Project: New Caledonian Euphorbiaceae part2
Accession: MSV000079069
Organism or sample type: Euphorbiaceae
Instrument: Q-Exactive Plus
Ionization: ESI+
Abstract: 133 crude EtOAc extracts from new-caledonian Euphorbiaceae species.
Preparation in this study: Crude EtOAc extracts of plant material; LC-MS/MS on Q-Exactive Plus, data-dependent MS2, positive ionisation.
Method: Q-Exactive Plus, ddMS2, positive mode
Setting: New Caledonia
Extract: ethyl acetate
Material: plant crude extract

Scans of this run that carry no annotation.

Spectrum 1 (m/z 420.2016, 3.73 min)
top (over 60%): [357.1328]
high (25 to 60%): [358.1361, 151.0752]
mid (5 to 25%): [342.1094, 326.1141, 63.8931, 327.1176, 179.0702, 114.0915]
low (up to 5%): [327.0913, 343.1121, 329.1363, 204.0780, 297.1108, 195.0649, 152.0788, 175.0755, 207.0649, 331.1521, 63.8894, 316.1296, 298.1193, 375.1439, 296.1031, 284.1026, 376.1444]

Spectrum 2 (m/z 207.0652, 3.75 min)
top (over 60%): [207.0649]
high (25 to 60%): [184.9690]
mid (5 to 25%): [115.9641, 63.9905, 174.9847]
low (up to 5%): [165.1273, 133.9744, 147.1168, 189.1639, 137.0599, 93.0703, 105.0695, 156.9739, 156.9500, 95.0857, 107.0858, 147.0441, 151.0767]

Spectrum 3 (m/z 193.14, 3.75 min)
top (over 60%): [119.0492]
mid (5 to 25%): [120.0526, 193.1416, 100.0758]
low (up to 5%): [72.0448, 135.0443]

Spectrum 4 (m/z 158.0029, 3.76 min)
top (over 60%): [106.9921, 125.0025]
high (25 to 60%): [97.0078]
mid (5 to 25%): [128.9507, 78.9975, 55.9350, 115.9641, 135.9452, 146.9611, 117.9596, 74.9380]
low (up to 5%): [90.9480, 88.9688, 153.9556, 107.9506, 114.9716, 72.9376, 133.9743, 158.0028, 63.0027]

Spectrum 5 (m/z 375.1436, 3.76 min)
top (over 60%): [357.1328, 342.1091]
high (25 to 60%): [151.0751, 327.0845]
mid (5 to 25%): [296.1036, 326.1148, 181.0858, 195.0650, 245.0801, 175.0758, 311.0905, 95.0859, 135.1170, 327.1200, 301.2157, 299.0887, 283.0976, 324.0992, 179.0701, 310.0830, 227.0736, 313.1072, 282.0891, 107.0854, 161.1323, 297.1081]
low (up to 5%): [284.1013, 147.1161]

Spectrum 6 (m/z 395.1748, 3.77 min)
top (over 60%): [98.0966]
high (25 to 60%): [311.1165]
mid (5 to 25%): [182.1535]
low (up to 5%): [312.1196, 114.0914]

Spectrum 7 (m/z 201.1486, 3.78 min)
top (over 60%): [57.0705]
high (25 to 60%): [57.0341]
mid (5 to 25%): [127.1117, 201.1488, 89.0601, 109.1013, 145.1221, 67.0548, 103.0757]
low (up to 5%): [155.9741, 177.9561, 58.0739]

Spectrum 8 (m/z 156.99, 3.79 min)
top (over 60%): [125.0025, 106.9921, 115.9641]
high (25 to 60%): [97.0078, 74.9380]
mid (5 to 25%): [78.9974, 133.9744, 92.9484, 133.0343, 126.9553]
low (up to 5%): [110.0715, 53.9398, 113.9637, 61.0112, 72.9376, 133.9503, 114.9655, 130.0081, 103.0242, 73.9381]

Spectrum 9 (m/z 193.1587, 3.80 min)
top (over 60%): [135.1168, 107.0858, 175.1479, 193.1585]
high (25 to 60%): [133.1011, 119.0856]
mid (5 to 25%): [105.0699, 137.0960, 111.0804, 95.0859, 93.0702, 119.0492, 81.0704, 123.0804, 71.0496, 123.1170, 135.0440, 109.1013, 133.0648, 107.9600, 83.0860, 79.0548, 147.1167, 137.0118, 121.1014, 58.0658, 151.1113, 109.0649]

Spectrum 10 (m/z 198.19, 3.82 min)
top (over 60%): [165.0543]
high (25 to 60%): [166.0576]

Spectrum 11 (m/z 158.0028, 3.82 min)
top (over 60%): [106.9922, 125.0025]
high (25 to 60%): [97.0079]
mid (5 to 25%): [78.9975, 128.9507, 55.9351, 115.9642, 135.9453, 117.9596, 74.9380, 146.9612]
low (up to 5%): [90.9480, 107.9507, 153.9557, 88.9688, 72.9376, 114.9718, 133.9745, 76.9336, 63.0027]

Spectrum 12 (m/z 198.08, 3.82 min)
top (over 60%): [165.0544]
mid (5 to 25%): [166.0577]

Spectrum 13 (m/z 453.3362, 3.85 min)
top (over 60%): [201.1635, 119.0855, 121.1013, 187.1479, 95.0858]
high (25 to 60%): [205.1591, 107.0858, 175.1481, 189.1633, 159.1167, 133.1012, 145.1011, 147.1168, 173.1323, 177.1633, 135.1170, 81.0704, 109.1014, 203.1800, 199.1481, 161.1320, 185.1326, 149.1323, 69.0703, 114.0916]
mid (5 to 25%): [407.3310, 123.1170, 163.1481]

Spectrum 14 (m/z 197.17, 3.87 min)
top (over 60%): [165.0544]
mid (5 to 25%): [197.1728, 166.0578]
low (up to 5%): [95.0858, 84.0448, 81.0704]

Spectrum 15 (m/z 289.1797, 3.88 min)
top (over 60%): [177.0909, 163.0751, 189.0907]
high (25 to 60%): [203.1064, 201.0908, 271.1691, 191.1063, 137.0597, 63.8921, 85.0652]
mid (5 to 25%): [231.1373, 55.0549, 253.1578, 215.1071, 99.0808, 83.0858, 187.0753, 95.0859, 205.1224, 109.1012, 289.1793, 217.1220, 120.9246, 187.1116, 175.0758, 57.0705, 63.8958, 206.0939]

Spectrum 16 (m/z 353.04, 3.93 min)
top (over 60%): [338.0184, 302.0418]
high (25 to 60%): [289.0701, 335.0312, 353.0421, 292.0127, 307.0364, 274.0472]
mid (5 to 25%): [317.0648, 309.0166, 337.0105, 303.0483, 321.0161, 294.0287, 233.0807, 271.0600, 243.0642, 277.0259, 301.0335, 293.0190, 265.0263, 339.0223, 276.0179, 259.0598, 279.0415, 273.0382, 275.0096, 320.0077]

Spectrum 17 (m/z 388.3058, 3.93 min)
top (over 60%): [90.0554]
mid (5 to 25%): [60.0450, 72.0449, 334.2747]
low (up to 5%): [322.2735, 84.0447]

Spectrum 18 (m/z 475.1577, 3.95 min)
top (over 60%): [475.1573]
mid (5 to 25%): [114.0913]
low (up to 5%): [402.2799, 76.9243, 120.0888, 63.0634]

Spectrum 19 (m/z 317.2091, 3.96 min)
top (over 60%): [289.0702]
high (25 to 60%): [274.0466, 233.0804, 317.2081]
mid (5 to 25%): [243.0660, 299.0911, 271.0600, 215.0695, 261.0747, 205.0856, 302.0410, 246.0523, 290.0708, 257.1169]
low (up to 5%): [229.0473, 95.0859, 165.0548, 231.0654, 121.1013, 239.1052, 259.0963, 218.0600, 229.1213, 165.8443, 148.9018, 168.8363, 205.0499, 71.0150]

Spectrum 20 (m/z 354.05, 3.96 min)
top (over 60%): [338.0177, 302.0414, 289.0699]
high (25 to 60%): [274.0467, 339.0216, 335.0312, 303.0459, 307.0361, 317.0648, 292.0129]
mid (5 to 25%): [340.0161, 309.0127, 321.0152, 337.0052, 243.0650, 233.0810, 290.0735, 293.0174, 336.0344, 354.0449, 271.0585, 318.0703, 273.0386, 277.0255, 322.0206, 276.0164, 272.0653, 259.0590]

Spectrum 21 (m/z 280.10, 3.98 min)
top (over 60%): [280.0963, 219.0567]
high (25 to 60%): [201.0461]
mid (5 to 25%): [220.0602, 149.0232, 55.9350, 202.0504, 197.9973]
low (up to 5%): [234.9514, 223.9766, 167.9869]

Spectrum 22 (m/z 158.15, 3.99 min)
top (over 60%): [125.0025, 106.9921]
high (25 to 60%): [97.0079]
mid (5 to 25%): [128.9507, 158.1537, 55.9350, 78.9975, 135.9452, 117.9596, 102.0916, 146.9611]
low (up to 5%): [90.9480, 153.9556, 107.9506, 95.0495, 114.9715, 88.9688, 72.9377, 76.9335, 125.9611, 57.0705]

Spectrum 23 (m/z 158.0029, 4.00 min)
top (over 60%): [106.9921, 125.0025]
high (25 to 60%): [97.0079]
mid (5 to 25%): [78.9975, 128.9507, 115.9641, 55.9350, 135.9452, 102.0915, 117.9595, 74.9380]
low (up to 5%): [146.9612, 90.9480, 95.0494, 107.9505, 153.9558, 63.9293, 88.9687, 133.9744, 72.9378, 76.9334, 57.0705, 114.9716, 63.0027]

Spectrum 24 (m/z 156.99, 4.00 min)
top (over 60%): [125.0025, 115.9641, 106.9921]
high (25 to 60%): [97.0079, 74.9380]
mid (5 to 25%): [78.9975, 133.9745, 92.9484, 126.9554]
low (up to 5%): [110.0715, 102.0916, 53.9397, 113.9638, 133.9502, 72.9376, 116.0052, 95.0495, 114.9664, 61.0112]

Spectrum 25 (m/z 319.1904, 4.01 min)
top (over 60%): [165.0544]
high (25 to 60%): [319.1903]
mid (5 to 25%): [121.1014, 215.1067]
low (up to 5%): [107.0858, 191.0708, 283.1691, 207.1010, 139.1118, 251.1435, 181.0850, 61.0110, 180.7887, 256.0435]

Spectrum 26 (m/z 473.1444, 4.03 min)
top (over 60%): [149.0232]
high (25 to 60%): [341.0653, 385.0913, 193.0493, 359.0757]
mid (5 to 25%): [429.1174, 175.0387, 473.1443, 386.0949, 342.0681]
low (up to 5%): [219.0654, 430.1212, 150.0265, 194.0530, 133.0284, 360.0790, 263.0913]

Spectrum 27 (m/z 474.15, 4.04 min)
top (over 60%): [149.0231]
high (25 to 60%): [193.0492, 341.0650, 385.0910, 359.0753]
mid (5 to 25%): [429.1175, 386.0943, 342.0686, 175.0388, 150.0265, 430.1202, 360.0787, 194.0528]
low (up to 5%): [133.0279, 219.0650, 343.0732, 474.1457, 176.0422, 263.0906]

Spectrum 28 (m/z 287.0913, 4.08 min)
top (over 60%): [219.0650]
high (25 to 60%): [287.0912]
mid (5 to 25%): [137.0232, 220.0692, 255.0648, 226.2168]
low (up to 5%): [241.0846, 151.0756, 231.1024, 272.0677]

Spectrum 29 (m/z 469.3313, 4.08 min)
top (over 60%): [135.1167, 95.0858, 121.1012, 189.1636, 107.0856]
high (25 to 60%): [149.1322, 109.1012, 119.0855, 203.1791, 191.1793, 133.1011, 163.1481, 147.1167, 161.1323, 201.1634, 93.0702, 81.0704, 123.1171, 105.0700, 175.1484, 215.1789, 187.1478]
mid (5 to 25%): [377.3192, 423.3230, 190.1667, 173.1327, 233.1535, 83.0860]

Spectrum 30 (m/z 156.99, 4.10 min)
top (over 60%): [125.0025, 106.9921, 115.9641]
high (25 to 60%): [97.0079, 74.9380]
mid (5 to 25%): [78.9974, 133.9745, 92.9484]
low (up to 5%): [126.9553, 53.9397, 110.0715, 133.9502, 113.9638, 72.9375, 102.0917, 114.9661, 61.0113, 144.9658, 63.0027]
